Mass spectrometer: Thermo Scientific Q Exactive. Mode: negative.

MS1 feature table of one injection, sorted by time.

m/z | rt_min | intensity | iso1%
182.057 | 7.28 | 6.8e4 | -
286.912 | 7.28 | 6.1e4 | -
149.055 | 7.28 | 5.6e4 | -
241.217 | 7.31 | 1.7e5 | -
417.323 | 7.31 | 1.4e5 | -
74.962 | 7.31 | 9.2e4 | -
250.145 | 7.31 | 6.3e4 | -
250.835 | 7.31 | 5.4e4 | -
107.050 | 7.31 | 4.2e4 | -
308.794 | 7.31 | 3.9e4 | -
265.060 | 7.31 | 3.8e4 | -
135.049 | 7.31 | 3.8e4 | -
255.363 | 7.31 | 3.7e4 | -
121.974 | 7.31 | 3.7e4 | -
214.884 | 7.31 | 3.7e4 | -
235.072 | 7.33 | 2.0e5 | -
141.070 | 7.33 | 1.1e5 | -
95.010 | 7.33 | 5.6e4 | -
136.991 | 7.33 | 5.5e4 | -
248.838 | 7.33 | 4.8e4 | -
306.058 | 7.35 | 1.8e5 | -
140.964 | 7.35 | 1.0e5 | -
134.036 | 7.35 | 8.6e4 | -
258.848 | 7.35 | 4.9e4 | -
303.084 | 7.35 | 4.0e4 | -
228.026 | 7.35 | 3.7e4 | -
142.051 | 7.38 | 3.8e5 | 8
111.020 | 7.38 | 2.0e5 | -
235.954 | 7.38 | 1.2e5 | -
261.067 | 7.38 | 8.4e4 | -
256.851 | 7.38 | 4.7e4 | -
98.061 | 7.40 | 1.3e5 | -
96.977 | 7.40 | 1.2e5 | -
156.999 | 7.40 | 8.3e4 | -
321.103 | 7.40 | 4.4e4 | -
111.009 | 7.40 | 3.8e4 | -
115.007 | 7.40 | 3.7e4 | -
86.000 | 7.43 | 1.5e5 | -
326.111 | 7.43 | 6.5e4 | -
151.063 | 7.43 | 4.3e4 | -
132.921 | 7.43 | 3.5e4 | -
119.947 | 7.45 | 3.7e5 | -
389.291 | 7.45 | 2.5e5 | -
302.066 | 7.45 | 7.1e4 | -
114.936 | 7.45 | 3.6e4 | -
246.056 | 7.47 | 3.5e5 | -
121.944 | 7.47 | 1.2e5 | -
95.025 | 7.47 | 7.4e4 | -
198.892 | 7.50 | 1.0e5 | -
94.951 | 7.50 | 5.8e4 | -
176.984 | 7.52 | 1.3e5 | -
238.885 | 7.52 | 6.2e4 | -
240.882 | 7.55 | 4.2e4 | -
156.001 | 7.57 | 1.3e5 | -
157.006 | 7.57 | 3.9e4 | -
140.964 | 7.60 | 9.9e4 | -
88.998 | 7.60 | 5.7e4 | -
94.951 | 7.60 | 4.8e4 | -
304.857 | 7.62 | 3.9e4 | -
176.002 | 7.64 | 8.1e4 | -
200.889 | 7.64 | 6.8e4 | -
172.958 | 7.67 | 3.6e5 | -
176.984 | 7.67 | 1.3e5 | -
95.976 | 7.67 | 3.6e4 | -
154.947 | 7.69 | 2.4e5 | -
103.074 | 7.69 | 7.6e4 | -
89.052 | 7.69 | 6.0e4 | -
156.005 | 7.69 | 5.2e4 | -
95.010 | 7.69 | 5.0e4 | -
114.031 | 7.72 | 7.6e4 | -
97.004 | 7.72 | 5.6e4 | -
151.061 | 7.72 | 5.3e4 | -
214.995 | 7.72 | 5.1e4 | -
114.936 | 7.72 | 4.3e4 | -
255.089 | 7.74 | 2.5e5 | -
435.152 | 7.74 | 1.4e5 | -
375.131 | 7.74 | 1.3e5 | -
185.043 | 7.74 | 6.4e4 | -
411.108 | 7.74 | 3.9e4 | -
180.926 | 7.81 | 1.4e5 | -
103.007 | 7.81 | 1.1e5 | -
140.963 | 7.84 | 1.3e5 | -
156.965 | 7.84 | 7.2e4 | -
313.098 | 7.84 | 4.7e4 | -
359.152 | 7.86 | 1.0e5 | -
222.937 | 7.86 | 8.4e4 | -
232.979 | 7.86 | 5.5e4 | -
173.957 | 7.86 | 4.2e4 | -
136.863 | 7.86 | 4.0e4 | -
176.984 | 7.89 | 1.2e5 | -
182.923 | 7.89 | 4.9e4 | -
307.113 | 7.91 | 6.7e4 | -
100.986 | 7.91 | 4.8e4 | -
248.895 | 7.91 | 3.7e4 | -
205.098 | 7.93 | 2.0e5 | -
246.898 | 7.93 | 9.4e4 | -
235.073 | 7.93 | 8.2e4 | -
281.108 | 7.93 | 5.6e4 | -
134.973 | 7.93 | 4.6e4 | -
94.951 | 8.01 | 4.8e4 | -
136.863 | 8.01 | 4.1e4 | -
210.041 | 8.01 | 3.8e4 | -
182.989 | 8.01 | 3.7e4 | -
163.082 | 8.03 | 5.2e4 | -
151.061 | 8.03 | 4.4e4 | -
149.047 | 8.08 | 4.5e4 | -
176.984 | 8.13 | 1.2e5 | -
218.006 | 8.13 | 7.9e4 | -
286.891 | 8.13 | 6.2e4 | -
286.974 | 8.13 | 5.1e4 | -
262.929 | 8.16 | 4.2e4 | -
136.863 | 8.16 | 4.2e4 | -
141.071 | 8.18 | 1.3e5 | -
259.113 | 8.20 | 8.4e4 | -
140.963 | 8.25 | 1.6e5 | -
303.081 | 8.27 | 2.2e5 | 9
219.101 | 8.27 | 1.4e5 | -
302.060 | 8.27 | 5.2e4 | -
171.114 | 8.30 | 3.5e5 | -
322.077 | 8.30 | 2.9e5 | 9
276.062 | 8.30 | 2.4e5 | 12
240.085 | 8.30 | 2.1e5 | 12
127.001 | 8.30 | 1.7e5 | -
322.089 | 8.30 | 1.6e5 | 16
194.046 | 8.30 | 1.1e5 | -
244.100 | 8.30 | 9.3e4 | -
298.044 | 8.30 | 8.9e4 | -
459.196 | 8.30 | 8.6e4 | -
382.110 | 8.30 | 7.7e4 | -
445.200 | 8.30 | 7.1e4 | -
318.029 | 8.30 | 7.0e4 | -
321.081 | 8.30 | 6.4e4 | -
346.050 | 8.30 | 5.5e4 | -
132.046 | 8.30 | 4.6e4 | -
368.032 | 8.30 | 4.1e4 | -
344.071 | 8.30 | 3.6e4 | -
364.124 | 8.32 | 6.5e4 | -
136.863 | 8.32 | 5.5e4 | -
320.026 | 8.32 | 5.1e4 | -
262.067 | 8.32 | 4.0e4 | -
392.069 | 8.32 | 3.8e4 | -
218.207 | 8.35 | 3.2e5 | 12
218.002 | 8.35 | 2.3e5 | 15
181.073 | 8.37 | 1.2e5 | -
336.136 | 8.37 | 8.8e4 | 22
256.996 | 8.42 | 4.9e4 | -
240.964 | 8.42 | 4.0e4 | -
305.018 | 8.42 | 3.9e4 | -
246.981 | 8.44 | 1.1e5 | -
204.913 | 8.44 | 3.7e4 | -
207.945 | 8.44 | 3.5e4 | -
141.070 | 8.47 | 1.6e5 | -
94.005 | 8.47 | 9.8e4 | -
101.981 | 8.47 | 5.8e4 | -
162.960 | 8.49 | 1.8e5 | -
228.932 | 8.49 | 1.5e5 | -
143.991 | 8.49 | 1.1e5 | -
188.939 | 8.49 | 1.1e5 | -
270.943 | 8.49 | 1.0e5 | -
139.015 | 8.49 | 6.1e4 | -
142.996 | 8.49 | 5.7e4 | -
204.971 | 8.52 | 2.0e5 | -
223.020 | 8.52 | 1.6e5 | -
90.971 | 8.52 | 6.4e4 | -
294.904 | 8.52 | 5.8e4 | -
145.971 | 8.52 | 4.7e4 | -
299.006 | 8.52 | 4.6e4 | -
310.935 | 8.52 | 4.5e4 | -
334.897 | 8.52 | 4.0e4 | -
144.975 | 8.52 | 3.5e4 | -
152.996 | 8.54 | 2.2e5 | -
123.989 | 8.54 | 7.7e4 | -
105.989 | 8.59 | 3.8e5 | -
331.029 | 8.59 | 5.5e4 | -
225.065 | 8.61 | 3.3e5 | -
307.068 | 8.61 | 1.4e5 | -
160.062 | 8.61 | 1.0e5 | -
283.023 | 8.61 | 6.6e4 | -
239.060 | 8.61 | 4.4e4 | -
142.066 | 8.64 | 3.7e5 | -
119.050 | 8.64 | 2.0e5 | -
164.047 | 8.64 | 1.6e5 | -
191.040 | 8.64 | 9.0e4 | -
72.009 | 8.64 | 8.6e4 | -
158.939 | 8.64 | 8.4e4 | -
288.060 | 8.64 | 8.0e4 | -
299.071 | 8.64 | 7.7e4 | -
407.173 | 8.64 | 7.3e4 | -
164.099 | 8.64 | 5.0e4 | -
165.142 | 8.66 | 2.3e5 | -
113.055 | 8.66 | 1.4e5 | -
253.033 | 8.66 | 1.2e5 | -
302.107 | 8.66 | 9.2e4 | -
338.037 | 8.66 | 7.0e4 | -
130.066 | 8.66 | 6.3e4 | -
186.056 | 8.66 | 5.0e4 | -
236.953 | 8.66 | 4.7e4 | -
163.064 | 8.66 | 4.4e4 | -
219.007 | 8.66 | 3.9e4 | -
172.142 | 8.66 | 3.8e4 | -
